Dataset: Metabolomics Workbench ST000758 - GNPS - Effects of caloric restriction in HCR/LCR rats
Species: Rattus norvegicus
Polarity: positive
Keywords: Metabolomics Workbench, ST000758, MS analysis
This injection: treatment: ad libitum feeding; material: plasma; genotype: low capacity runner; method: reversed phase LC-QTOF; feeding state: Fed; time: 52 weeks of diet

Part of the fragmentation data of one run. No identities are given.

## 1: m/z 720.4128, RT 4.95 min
strong (>30%): 720.414
medium (5-30%): 100.113
weak (<5%): 184.072 391.279 703.476 313.143 621.313 465.341 369.352 702.510 466.348 685.460 702.554 685.555 385.345 718.095 660.385 463.386 205.087 684.512 330.268 685.520

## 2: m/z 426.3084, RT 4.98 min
strong (>30%): 370.251 409.328 314.189
medium (5-30%): 409.406 355.233 299.167 243.102 409.387 258.128 391.218 341.175 409.282 88.114 409.239 408.358 293.216 149.024 71.089 307.239 151.077 321.241 165.093

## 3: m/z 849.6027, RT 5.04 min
strong (>30%): 831.567
medium (5-30%): 184.073 790.505
weak (<5%): 666.512 185.076

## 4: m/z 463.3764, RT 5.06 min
strong (>30%): 463.374 445.365
medium (5-30%): 427.356 177.090 179.071 403.353 417.368 137.059
weak (<5%): 427.374 139.075 399.353 181.086 245.151 127.080 151.076 167.069 259.174 165.054 165.091 446.101 203.108 189.128

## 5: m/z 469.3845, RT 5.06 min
strong (>30%): 469.384 409.363
medium (5-30%): 427.373 452.379 451.369 451.393 283.177
weak (<5%): 332.318 427.403 284.180 59.062 373.340

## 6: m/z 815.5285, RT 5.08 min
strong (>30%): 797.585 219.175 798.502
medium (5-30%): 184.073 580.342 798.529 413.263 686.368 658.384 780.549 185.078
weak (<5%): 370.356 762.527 163.112 742.458 756.526 362.175 630.311 425.400 755.471 353.238 780.584

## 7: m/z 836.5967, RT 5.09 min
strong (>30%): 836.588 818.583
medium (5-30%): 184.074
weak (<5%): 801.574 446.399 777.469 783.576

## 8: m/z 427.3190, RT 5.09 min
strong (>30%): 427.323 233.154 371.266 221.152
medium (5-30%): 193.161 239.164 165.093 57.074
weak (<5%): 88.112 410.412

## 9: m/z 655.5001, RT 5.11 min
strong (>30%): 655.494
medium (5-30%): 638.312 582.241 369.362
weak (<5%): 59.063 638.454 637.461 384.330 367.323 637.434 637.505 155.073 383.326 119.084 367.350 161.134

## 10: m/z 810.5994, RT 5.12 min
strong (>30%): 810.595 792.585
medium (5-30%): 184.073

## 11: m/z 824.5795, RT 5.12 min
strong (>30%): 824.575 806.567
medium (5-30%): 765.501 184.074 641.507

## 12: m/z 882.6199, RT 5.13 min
strong (>30%): 806.574 824.571 824.593 184.074 864.532 806.542 832.584 808.600
medium (5-30%): 864.593 824.546 847.636 369.351 822.488 787.556 865.545 829.582 778.409 773.534 605.483 367.338 865.576 864.630

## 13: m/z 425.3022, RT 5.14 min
strong (>30%): 425.302 313.182 369.242
medium (5-30%): 257.116 184.075 149.095
weak (<5%): 312.090 408.348 57.076 240.166 204.149 165.088 149.021

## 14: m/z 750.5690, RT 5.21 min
strong (>30%): 383.330 733.527 384.333 369.350
medium (5-30%): 715.517 367.334 732.562 631.490 715.541 184.074 293.209 451.268 732.529 365.195 423.305 697.513 423.319 347.195 507.368 385.347 714.515 675.544

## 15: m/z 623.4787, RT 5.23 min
strong (>30%): 606.314 605.480 369.349 383.327 313.268 494.183 59.065 606.422 605.452
medium (5-30%): 563.428 225.068 438.129 588.453 255.086 367.255 337.276 551.579 425.383 384.338 606.338 550.273 223.050

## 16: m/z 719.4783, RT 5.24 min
strong (>30%): 719.488 219.175 702.442
medium (5-30%): 184.075 370.354 496.269 383.329 701.480
weak (<5%): 702.514 702.542 384.316 715.199 702.406 646.381 584.430 369.362

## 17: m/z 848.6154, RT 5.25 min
strong (>30%): 789.500 665.506
weak (<5%): 845.832 184.074 830.570

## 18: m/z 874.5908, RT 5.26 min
strong (>30%): 874.584
medium (5-30%): 815.517 691.522 856.591
weak (<5%): 184.074 665.502 848.572 814.512 856.559 813.540 789.511 839.607 848.609 605.473 369.343 800.510 691.462

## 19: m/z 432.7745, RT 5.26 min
strong (>30%): 341.178
medium (5-30%): 432.775 359.188 423.777 125.001 86.098 323.242
weak (<5%): 163.016 166.062 323.225 415.403

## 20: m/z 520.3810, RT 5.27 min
strong (>30%): 369.350
medium (5-30%): 520.378 152.038 161.135 108.048 351.288
weak (<5%): 147.117 257.225 175.142 368.338 503.333 135.119 259.240 368.142 189.164 149.136 81.071 503.376

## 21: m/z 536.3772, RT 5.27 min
strong (>30%): 281.048 372.368
medium (5-30%): 415.031 415.054 501.394 370.261 369.344
weak (<5%): 59.065

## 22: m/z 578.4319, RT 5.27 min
strong (>30%): 578.430 367.338
medium (5-30%): 385.346 384.332 59.064 543.437 537.399 159.098 369.343
weak (<5%): 370.352 518.445 383.341 117.052 83.088 518.432

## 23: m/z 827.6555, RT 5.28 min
strong (>30%): 809.585
medium (5-30%): 184.074
weak (<5%): 185.077

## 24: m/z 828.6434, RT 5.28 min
strong (>30%): 810.589
medium (5-30%): 184.074
weak (<5%): 185.077 809.584

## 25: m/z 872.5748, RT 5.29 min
strong (>30%): 872.571
medium (5-30%): 813.498 689.508
weak (<5%): 184.072 671.503 834.610 812.561 629.481

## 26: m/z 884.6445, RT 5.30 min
strong (>30%): 808.580 884.632 826.589
medium (5-30%): 184.072
weak (<5%): 866.642

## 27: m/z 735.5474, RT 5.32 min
strong (>30%): 735.550
medium (5-30%): 369.349 383.331 717.553
weak (<5%): 367.212 718.539 717.516 540.470 384.328 213.150 675.476 147.116 699.513 700.530 718.496 385.345 675.434 349.200 282.297 161.134 243.211 184.070

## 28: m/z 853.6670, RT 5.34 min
strong (>30%): 835.602
medium (5-30%): 184.073
weak (<5%): 576.507 185.076

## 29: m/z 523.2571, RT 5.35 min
strong (>30%): 523.260 159.080
medium (5-30%): 107.050 215.081 159.020 131.087 253.121
weak (<5%): 144.060 506.384 131.050 105.075 184.067 121.066 147.083

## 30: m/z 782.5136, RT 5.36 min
strong (>30%): 383.332 564.342 369.351 765.532 747.546 219.177
medium (5-30%): 764.557 184.073 729.519 346.175 217.157 764.529 367.336 623.413 260.168 589.475 453.318 589.497 491.312 647.423 414.204
weak (<5%): 385.348
